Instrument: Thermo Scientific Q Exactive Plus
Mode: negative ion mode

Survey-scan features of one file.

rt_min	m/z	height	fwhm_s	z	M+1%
13.69	917.2486	3.4e5	3	1	32
13.69	956.2435	2.0e5	3	1	35
13.69	934.2398	1.4e5	3	1	29
13.70	293.2125	2.8e5	3	1	19
13.70	554.3451	1.3e5	3	1	29
13.70	190.9286	5.5e5	32	1	3
13.70	475.3278	2.8e5	3	1	27
13.70	89.0244	2.5e5	86	-	-
13.70	185.9496	1.7e5	28	-	-
13.70	258.9160	1.1e5	28	-	-
13.70	469.2267	9.6e4	6	1	32
13.72	347.2593	1.2e5	4	1	24
13.72	298.2025	1.0e5	3	-	-
13.72	1020.2584	9.2e4	4	1	35
13.72	243.1967	8.9e4	3	-	-
13.73	257.2125	1.4e5	4	1	22
13.74	495.2791	3.0e5	7	1	31
13.74	165.0409	2.6e5	3	-	-
13.74	981.2461	1.6e5	5	1	35
13.74	173.9263	1.3e5	11	-	-
13.74	326.9034	8.7e4	20	-	-
13.75	84.0091	7.4e5	6	-	-
13.75	212.9373	1.8e5	10	-	-
13.75	891.2541	1.1e5	2	-	-
13.75	326.9825	9.6e4	9	-	-
13.76	645.3256	1.9e5	11	1	35
13.76	1045.2612	1.5e5	4	1	39
13.77	324.2182	2.8e5	5	1	17
13.77	538.1788	9.6e4	3	1	37
13.80	84.9907	7.4e5	18	-	-
13.80	169.0255	6.0e5	3	1	7
13.80	101.9809	4.1e5	19	-	-
13.80	270.9428	2.5e5	22	1	12
13.80	367.1092	2.0e5	3	1	22
13.80	248.9607	1.7e5	19	-	-
13.80	299.0955	1.6e5	3	-	-
13.80	432.2787	1.4e5	3	-	-
13.80	328.0984	1.3e5	3	1	17
13.80	132.8679	1.2e5	5	-	-
13.80	318.0695	1.2e5	2	-	-
13.80	505.3019	1.2e5	3	-	-
13.80	129.9758	1.1e5	19	-	-
13.80	482.2707	1.0e5	2	-	-
13.80	316.9477	9.3e4	18	-	-
13.81	124.0016	9.6e5	12	1	3
13.81	191.0076	4.5e5	16	1	7
13.81	168.9867	1.1e5	26	-	-
13.82	173.9785	1.2e5	18	-	-
13.82	257.2125	3.9e5	3	1	17
13.82	295.2279	3.4e5	5	1	19
13.82	317.2334	2.3e5	3	-	-
13.82	653.3754	2.1e5	3	1	29
13.84	361.2597	3.2e5	3	1	19
13.84	311.2593	2.9e5	3	1	19
13.84	351.2542	1.8e5	3	-	-
13.85	656.2507	7.6e5	3	1	54
13.85	342.2651	7.5e5	4	1	20
13.85	576.3393	2.0e5	4	1	35
13.85	449.3122	1.8e5	3	-	-
13.85	493.3378	1.6e5	3	1	26
13.85	475.0707	1.1e5	4	-	-
13.86	537.3281	9.1e5	3	1	30
13.86	301.1661	6.6e5	3	1	13
13.86	337.1430	4.1e5	3	1	15
13.86	480.3095	2.7e5	3	1	27
13.86	405.2858	2.5e5	3	1	21
13.86	572.3807	1.5e5	3	1	44
13.86	84.0077	1.2e5	13	-	-
13.86	249.1497	1.2e5	3	-	-
13.86	80.0118	1.1e5	10	-	-
13.86	401.0909	1.1e5	3	-	-
13.86	450.2991	1.1e5	3	1	24
13.86	853.2320	9.7e4	4	1	22
13.86	692.2275	9.6e4	3	1	47
13.88	151.9965	2.3e5	20	-	-
13.88	917.2482	1.1e5	6	-	-
13.88	475.3428	3.8e5	2	1	32
13.88	180.9734	1.7e5	21	-	-
13.88	152.9782	1.7e5	18	-	-
13.88	287.9715	1.5e5	18	-	-
13.88	258.9950	9.5e4	16	-	-
13.88	173.9263	8.8e4	6	-	-
13.88	981.2457	8.7e4	4	-	-
13.89	462.1807	2.8e5	4	1	29
13.89	212.9373	1.4e5	7	-	-
13.89	219.9841	1.3e5	19	-	-
13.89	298.0059	1.3e5	8	-	-
13.89	423.1699	1.1e5	4	1	23
13.89	377.1642	9.5e4	4	-	-
13.90	353.2124	6.8e5	3	1	23
13.91	356.1870	1.5e5	3	1	24
13.91	569.3332	1.1e5	3	-	-
13.93	507.2729	1.8e5	7	1	25
13.93	345.2645	3.4e5	3	1	17
13.93	568.3620	2.9e5	5	1	33
13.93	384.2756	2.1e5	4	1	23
13.93	365.2697	1.7e5	5	1	20
13.93	435.2339	1.5e5	4	1	23
13.93	653.3753	1.5e5	4	1	25
13.93	621.5102	1.5e5	2	-	-
13.93	399.1838	1.4e5	4	1	27
13.93	406.2573	1.3e5	4	-	-
13.95	405.2371	8.3e5	4	1	24
13.95	361.2346	5.4e5	3	1	16
13.95	619.4664	4.4e5	4	1	25
13.95	335.2360	3.7e5	4	1	16
13.95	398.1638	3.4e5	3	1	31
13.95	383.2163	3.0e5	4	1	18
13.95	413.0945	2.9e5	3	1	23
13.95	334.2156	2.8e5	3	1	20
13.95	620.4903	2.8e5	3	1	37
13.95	569.4535	2.7e5	4	1	34
13.95	88.0403	2.4e5	4	-	-
13.95	344.2440	2.0e5	4	1	16
13.95	525.3070	1.9e5	4	-	-
13.95	478.2939	1.8e5	6	1	24
13.95	421.2960	1.5e5	3	-	-
13.95	348.2542	1.4e5	4	1	16
13.95	570.4756	1.2e5	3	1	48
13.95	485.1722	9.9e4	3	-	-
13.95	88.0386	9.4e4	4	-	-
13.95	356.1976	9.0e4	4	-	-
13.96	727.4123	2.4e5	3	1	36
13.96	434.2137	1.5e5	6	1	24
13.97	537.3283	4.0e5	3	1	27
13.97	481.2810	2.7e5	3	1	32
13.97	576.3395	1.4e5	3	1	36
13.97	262.1274	1.4e5	2	-	-
13.97	453.2624	1.3e5	7	1	22
13.97	473.2246	9.8e4	6	1	30
13.98	483.2423	9.6e5	7	1	28
13.98	389.2699	6.8e5	3	1	25
13.98	505.2244	9.6e4	7	1	27
14.00	324.2182	8.5e5	3	1	20
14.00	144.9235	7.5e5	26	-	-
14.00	269.2125	3.1e5	3	-	-
14.00	219.9840	1.4e5	23	-	-
14.00	392.2809	8.8e4	2	-	-
14.01	437.2546	4.8e5	3	1	26
14.01	563.3437	1.1e5	4	1	37
14.02	407.2916	8.0e5	2	1	26
14.02	358.2521	3.7e5	2	1	21
14.02	385.2710	1.6e5	3	1	25
14.02	212.9373	1.4e5	14	-	-
14.02	185.9496	1.3e5	23	-	-
14.03	173.9262	9.7e4	23	-	-
14.05	479.3377	2.4e5	3	1	28
14.05	524.2995	1.2e5	5	1	29
14.06	324.2180	9.6e5	3	1	19
14.06	451.3275	6.8e5	3	1	28
14.06	490.3385	1.8e5	3	1	29
14.06	394.2209	9.2e4	3	1	22
14.07	309.1742	6.0e5	8	1	14
14.08	393.2282	4.3e5	2	1	24
14.08	297.2435	2.5e5	3	1	18
14.08	151.9965	2.4e5	40	-	-
14.08	152.9781	1.7e5	39	-	-
14.08	248.9606	1.7e5	14	-	-
14.08	287.9715	1.6e5	14	1	9
14.08	180.9733	1.9e5	34	-	-
14.08	326.9824	1.0e5	14	-	-
14.09	295.2278	1.5e5	3	1	21
14.10	84.9907	7.4e5	37	-	-
14.10	744.5631	1.1e5	13	-	-
14.11	271.2278	6.4e5	2	1	18
14.11	653.3751	8.7e4	3	1	37
14.12	636.3491	1.3e5	5	1	32
14.12	563.3434	9.2e4	3	1	30
14.13	607.3721	2.2e5	7	1	35
14.14	349.2020	5.8e5	2	1	24
14.14	555.2844	1.5e5	8	1	28
14.16	220.1469	8.8e5	3	1	15
14.16	325.2749	1.8e5	3	1	22
14.18	144.9234	8.2e5	6	-	-
14.18	339.2154	4.0e5	2	1	19
14.18	378.2263	1.6e5	2	-	-
14.18	356.2443	1.1e5	2	-	-
14.18	419.3016	9.2e4	3	1	20
14.18	235.9262	9.0e4	24	-	-
14.19	692.3863	4.6e5	3	1	35
14.19	721.3629	1.2e5	3	1	38
14.20	373.1633	7.0e5	3	1	18
14.20	412.1742	2.6e5	3	1	25
14.20	712.5520	2.2e5	23	1	50
14.20	351.1815	1.5e5	3	-	-
14.20	441.1508	9.0e4	3	-	-
14.21	491.3225	1.1e5	3	1	26
14.21	530.3335	9.8e4	3	1	26
14.22	516.3541	6.0e5	4	1	27
14.22	332.2596	1.4e5	4	1	25
14.22	84.0077	9.5e4	8	-	-
14.24	327.2905	1.3e5	4	1	21
14.24	424.2858	1.0e5	3	-	-
14.25	191.0075	3.9e5	23	-	-
14.25	173.9785	1.4e5	23	1	6
14.26	403.2853	2.4e5	3	1	28
14.28	464.3144	1.0e6	5	1	25
14.28	521.3331	2.7e5	3	1	28
14.28	560.3439	1.7e5	3	1	29
14.28	313.2749	1.6e5	3	1	19
